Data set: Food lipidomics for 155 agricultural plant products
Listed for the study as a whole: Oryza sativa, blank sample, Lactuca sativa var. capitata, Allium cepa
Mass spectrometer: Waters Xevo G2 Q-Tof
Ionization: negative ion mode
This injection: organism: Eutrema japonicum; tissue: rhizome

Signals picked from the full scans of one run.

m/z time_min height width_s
758.453 11.06 2.3e2 2
142.879 11.07 2.8e2 1
197.905 11.07 2.0e2 2
697.485 11.07 1.7e2 2
219.853 11.07 4.2e2 1
297.867 11.07 1.6e2 1
106.045 11.08 1.3e2 1
695.465 11.08 3.5e2 2
119.948 11.08 2.1e2 1
144.883 11.10 3.8e2 2
219.840 11.10 3.2e2 3
322.716 11.11 4.6e2 9
195.810 11.11 2.8e2 2
123.054 11.11 1.9e2 1
300.205 11.12 2.7e2 1
182.839 11.12 2.2e2 3
134.040 11.12 1.2e2 5
109.041 11.12 5.3e2 3
138.020 11.12 2.2e2 2
142.884 11.12 2.9e2 3
162.895 11.12 2.4e2 3
101.935 11.12 1.4e2 4
199.809 11.13 1.6e2 2
485.280 11.14 1.5e2 2
197.812 11.14 2.5e2 1
107.028 11.15 2.1e2 2
300.205 11.15 1.5e2 2
130.041 11.15 1.8e2 2
320.715 11.16 5.2e2 3
219.846 11.16 4.6e2 4
320.718 11.16 4.0e2 7
158.974 11.17 5.2e2 2
195.810 11.17 4.4e2 2
671.470 11.17 1.5e2 2
669.453 11.18 2.6e2 2
124.052 11.18 1.9e2 2
182.838 11.18 1.5e2 1
243.903 11.18 1.4e2 3
187.943 11.18 1.9e2 2
121.042 11.18 1.4e2 3
